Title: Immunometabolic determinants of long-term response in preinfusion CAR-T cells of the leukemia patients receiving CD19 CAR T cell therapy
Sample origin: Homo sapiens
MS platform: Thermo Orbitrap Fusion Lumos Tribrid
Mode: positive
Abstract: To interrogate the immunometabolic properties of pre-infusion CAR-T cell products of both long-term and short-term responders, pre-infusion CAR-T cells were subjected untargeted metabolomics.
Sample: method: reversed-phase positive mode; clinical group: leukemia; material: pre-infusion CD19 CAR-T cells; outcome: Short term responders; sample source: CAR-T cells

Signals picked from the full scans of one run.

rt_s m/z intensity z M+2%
316 780.0657 3.6e5 - -
316 1071.9615 3.3e5 - -
316 1224.6679 2.7e5 - -
316 659.9028 2.6e5 - -
316 768.9689 2.0e5 - -
316 1057.4604 1.9e5 - -
316 769.6087 1.9e5 - -
316 952.1871 1.8e5 - -
316 705.5578 1.6e5 - -
316 779.1549 1.4e5 - -
317 845.8660 3.1e5 2 -
317 140.0818 1.6e5 - -
317 169.0859 8.5e5 1 -
317 1224.9542 1.8e5 - -
317 846.2656 1.5e5 - -
318 232.1909 5.1e5 - -
319 592.3178 1.9e5 - -
319 1132.7825 2.8e5 - -
319 1219.7665 2.7e5 - -
319 991.1236 2.7e5 - -
319 933.0591 2.4e5 - -
319 1132.5685 2.3e5 - -
319 932.9394 2.0e5 - -
319 1132.7100 2.0e5 - -
319 264.1595 2.0e5 - -
319 933.2355 1.8e5 - -
319 990.8728 1.8e5 2 -
320 991.2488 4.5e5 - -
320 1057.1998 4.3e5 - -
320 1057.2660 3.3e5 - -
320 991.0614 3.1e5 - -
320 991.4366 2.9e5 - -
320 1057.3315 2.9e5 - -
320 1057.5315 2.7e5 - -
320 991.3117 2.6e5 - -
320 932.8822 2.5e5 - -
320 1132.6388 2.3e5 - -
320 1219.8415 2.0e5 - -
320 1219.6092 1.9e5 - -
320 1132.8536 1.9e5 - -
320 1057.0649 1.8e5 3 -
320 881.1110 1.8e5 - -
320 932.7634 1.8e5 - -
320 1057.1312 1.7e5 - -
320 881.1672 1.7e5 - -
320 211.0942 1.6e5 - -
320 1132.4253 1.5e5 2 -
320 990.9982 1.5e5 2 -
320 453.3438 6.0e5 1 -
320 125.9862 5.2e5 - -
320 933.1177 4.0e5 - -
320 932.9991 2.6e5 - -
320 881.2769 2.5e5 - -
320 881.3324 1.7e5 - -
320 932.8201 1.5e5 - -
320 991.6268 1.4e5 - -
321 218.2115 9.4e5 1 -
321 284.2068 8.2e5 - -
321 652.4112 4.2e5 1 -
321 991.1865 2.9e5 - -
323 271.1153 1.6e5 - -
323 198.1278 2.1e5 - -
325 696.4375 1.4e5 - -
325 213.1121 1.6e5 - -
327 209.1171 1.5e5 - -
328 436.1750 1.5e5 - -
328 201.1122 1.7e5 - -
329 145.0680 4.7e5 - -
330 794.7589 1.6e5 - -
331 996.4019 1.8e5 - -
331 815.5126 1.8e5 - -
331 129.0730 1.5e5 - -
331 841.5079 1.5e5 - -
331 401.2621 1.4e5 - -
331 894.1019 2.4e5 - -
331 753.0362 1.9e5 - -
331 271.1154 1.8e5 - -
331 1021.4709 1.4e5 - -
332 794.8137 2.7e5 - -
332 953.5747 2.2e5 - -
332 841.3299 2.1e5 - -
332 893.9125 1.5e5 - -
332 794.5925 1.4e5 - -
332 893.8516 1.4e5 - -
332 841.5661 1.4e5 - -
333 953.4409 1.7e5 - -
333 218.2115 2.5e5 - -
334 121.0840 7.5e5 1 -
336 167.0896 8.6e5 - -
336 253.0642 3.5e5 - -
336 124.0869 3.2e5 - -
336 163.0946 1.9e5 - -
336 213.1131 1.7e5 - -
336 445.2884 1.6e5 - -
337 710.3469 1.8e5 2 -
338 300.2780 1.8e5 - -
338 329.1572 1.5e5 - -
338 829.6834 2.5e5 2 -
338 109.0647 2.2e5 - -
338 829.9338 2.2e5 - -
338 114.0733 1.6e5 - -
339 122.0964 1.2e6 - -
339 124.0868 2.1e5 - -
339 155.0703 1.7e5 - -
339 178.2849 1.7e5 - -
340 118.0862 1.2e6 - -
340 165.0910 2.8e5 - -
340 130.0651 2.4e5 - -
340 271.1520 1.7e5 - -
340 205.0971 1.4e5 - -
340 188.0707 5.8e5 1 -
340 201.1023 4.8e5 1 -
340 159.0916 4.2e5 - -
340 269.0898 4.2e5 - -
340 291.0718 2.7e5 - -
340 229.0973 2.2e5 - -
340 297.2651 1.4e5 - -
342 171.1015 1.8e5 - -
342 111.0804 3.9e5 - -
343 122.0964 1.2e6 - -
343 125.0961 1.4e5 - -
344 153.0911 3.8e5 1 -
344 271.1153 2.5e5 - -
345 211.1328 3.2e5 - -
345 251.1256 1.8e5 - -
345 151.1118 1.6e5 - -
345 290.2690 1.4e5 - -
345 976.0851 1.6e5 - -
347 321.1310 2.5e5 - -
347 1123.1161 2.1e5 - -
347 1123.2953 1.4e5 - -
348 1122.9301 1.6e5 - -
349 200.2009 1.5e5 - -
352 159.0836 1.9e5 - -
352 218.2115 3.2e5 - -
352 950.5080 1.6e5 - -
353 274.1650 2.1e5 - -
353 1042.7090 1.5e5 - -
353 893.7529 1.4e5 - -
359 219.0570 1.4e5 - -
359 107.0702 3.6e5 - -
359 178.2844 2.1e5 - -
359 180.1595 1.6e5 - -
360 227.1280 1.9e5 - -
360 144.1747 1.4e5 - -
361 244.1545 1.4e5 - -
363 130.1589 2.3e5 - -
364 948.0820 3.1e5 - -
364 948.3687 1.8e5 - -
364 761.5892 1.7e5 - -
364 331.2054 1.6e5 - -
364 829.8231 1.5e5 - -
364 244.2273 2.6e5 - -
364 355.2409 2.0e5 - -
364 948.2238 1.9e5 - -
365 1292.3813 8.6e5 - -
365 1200.1363 7.6e5 - -
365 1292.5343 7.4e5 - -
365 1050.3100 6.8e5 - -
365 1199.9936 4.6e5 2 -
365 1200.6373 4.6e5 - -
365 1119.9943 4.4e5 3 -
365 988.4116 2.0e5 - -
365 198.1489 1.9e5 - -
365 1292.6097 8.8e5 - -
365 1120.5322 8.7e5 - -
365 1200.4234 8.0e5 - -
365 1050.2471 7.5e5 - -
365 1050.3732 7.1e5 - -
365 1200.0660 7.0e5 - -
365 1050.4339 6.4e5 - -
365 1399.9942 6.3e5 - -
365 1292.6881 6.0e5 - -
365 1292.8409 5.8e5 - -
365 1120.0635 5.7e5 3 -
365 1400.1591 5.7e5 - -
365 1050.1843 5.2e5 2 -
365 1050.4975 5.2e5 - -
365 1200.5669 4.8e5 - -
365 1292.9169 4.7e5 - -
365 1292.3019 3.9e5 - -
365 1200.7149 3.7e5 - -
365 1400.4117 3.6e5 - -
365 988.7647 3.6e5 - -
365 1119.9308 3.4e5 3 -
365 1399.9054 2.7e5 3 -
365 1292.1482 2.5e5 - -
365 1399.7393 2.2e5 2 -
365 1121.4656 1.5e5 - -
365 988.5291 1.5e5 - -
366 1200.2083 9.0e5 - -
366 1200.3512 8.4e5 - -
366 1120.1287 6.1e5 3 -
366 1292.7629 5.2e5 - -
366 1050.0629 4.3e5 2 -
366 1050.6233 3.8e5 - -
366 1400.4961 2.8e5 - -
367 1292.2209 4.7e5 - -
367 988.8212 3.5e5 - -
367 878.6471 2.3e5 - -
